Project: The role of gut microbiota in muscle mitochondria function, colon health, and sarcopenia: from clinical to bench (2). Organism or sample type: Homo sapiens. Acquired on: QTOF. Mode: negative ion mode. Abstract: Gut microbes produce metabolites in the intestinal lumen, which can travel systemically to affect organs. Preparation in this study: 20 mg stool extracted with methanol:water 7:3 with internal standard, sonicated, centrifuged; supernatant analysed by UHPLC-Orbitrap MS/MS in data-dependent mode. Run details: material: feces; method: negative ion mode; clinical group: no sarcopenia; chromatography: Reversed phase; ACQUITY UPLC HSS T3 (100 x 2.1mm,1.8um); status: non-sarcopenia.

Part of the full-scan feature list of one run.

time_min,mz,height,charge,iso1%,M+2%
0.68,96.960,2.1e4,-,-,-
0.69,61.989,2.2e3,-,-,-
0.69,365.031,2.1e3,1,24,-
0.69,980.013,2.0e3,1,24,-
0.69,447.033,1.6e3,1,23,-
0.70,145.098,5.1e3,1,7,-
0.70,143.991,4.6e3,-,-,-
0.70,387.026,1.9e3,-,-,-
0.71,141.017,1.0e5,1,3,1
0.71,320.997,5.2e3,1,8,7
0.71,223.020,5.1e3,1,8,-
0.71,305.023,4.1e3,1,10,-
0.71,463.008,2.7e3,1,24,26
0.71,500.976,2.4e3,-,-,-
0.71,485.002,1.4e3,-,-,-
0.71,598.952,1.4e3,-,-,-
0.71,59.015,1.5e4,1,2,-
0.71,156.991,1.4e4,-,-,-
0.71,402.999,4.7e3,1,12,-
0.71,418.973,4.6e3,1,13,16
0.71,227.101,3.4e3,1,10,-
0.71,336.970,3.3e3,-,-,-
0.71,478.982,2.8e3,1,19,27
0.71,434.947,2.4e3,-,-,-
0.71,238.994,2.3e3,-,-,-
0.71,516.950,1.8e3,-,-,-
0.72,381.005,2.4e3,1,27,24
0.72,396.979,1.6e3,-,-,-
0.73,201.025,2.7e4,1,14,10
0.73,283.028,6.1e3,1,21,14
0.73,217.003,4.1e3,-,-,-
0.73,299.003,2.5e3,1,22,18
0.74,176.981,1.9e3,-,-,-
0.74,118.969,1.4e3,-,-,-
0.75,78.960,7.2e3,-,-,-
0.75,132.031,6.0e3,-,-,-
0.75,116.973,4.0e3,-,-,-
0.75,104.036,3.1e3,-,-,-
0.75,110.985,2.4e3,-,-,-
0.75,92.929,2.3e3,-,-,-
0.75,255.072,1.8e3,-,-,-
0.76,146.046,2.0e4,1,5,-
0.76,124.991,1.3e4,-,-,-
0.76,124.008,1.0e4,-,-,-
0.76,79.958,6.0e3,-,-,-
0.76,168.028,3.6e3,-,-,-
0.76,227.023,2.3e3,-,-,-
0.76,185.022,1.9e3,-,-,-
0.76,145.062,1.8e3,-,-,-
0.76,215.033,1.4e3,-,-,-
0.76,139.007,1.3e4,-,-,-
0.76,120.064,6.8e3,-,-,-
0.76,118.051,2.8e3,1,16,-
0.76,170.044,2.7e3,-,-,-
0.76,184.002,2.3e3,-,-,-
0.76,266.005,1.6e3,-,-,-
0.76,174.088,1.3e3,-,-,-
0.77,131.082,2.1e3,-,-,-
0.78,184.060,2.7e3,-,-,-
0.79,88.041,1.1e4,-,-,-
0.79,102.056,7.6e3,1,4,-
0.79,198.075,3.8e3,-,-,-
0.79,183.125,3.5e3,-,-,-
0.79,132.067,1.8e3,-,-,-
0.79,214.049,1.8e3,-,-,-
0.79,130.062,1.8e3,-,-,-
0.79,212.065,1.7e3,-,-,-
0.80,116.072,1.4e4,-,-,-
0.80,284.075,7.1e3,-,-,-
0.80,152.083,4.9e3,-,-,-
0.80,114.056,3.4e3,-,-,-
0.80,300.049,2.6e3,-,-,-
0.80,119.035,1.7e3,-,-,-
0.80,101.025,1.7e3,-,-,-
0.80,179.056,1.4e3,-,-,-
0.80,342.023,1.4e3,-,-,-
0.80,113.025,1.4e3,-,-,-
0.81,443.106,6.7e3,-,-,-
0.81,423.162,1.1e4,-,-,-
0.81,427.133,1.0e4,1,14,-
0.81,158.082,2.7e3,-,-,-
0.81,514.176,1.5e3,-,-,-
0.81,544.187,1.4e3,-,-,-
0.82,202.073,1.7e6,1,8,1
0.82,405.152,3.0e5,1,12,2
0.82,290.088,4.6e4,1,8,-
0.82,84.046,9.4e3,-,-,-
0.82,156.067,8.9e3,1,8,-
0.82,149.046,5.2e3,-,-,-
0.82,440.140,4.7e3,1,17,-
0.82,140.072,3.6e3,-,-,-
0.82,193.072,2.9e3,-,-,-
0.82,498.181,2.5e3,-,-,-
0.82,493.166,2.3e3,1,17,-
0.82,186.040,2.2e3,-,-,-
0.83,244.083,3.8e3,-,-,-
0.83,496.166,3.2e3,1,22,-
0.83,526.176,3.0e3,1,20,-
0.83,447.162,1.7e3,-,-,-
0.83,367.124,1.7e3,1,22,-
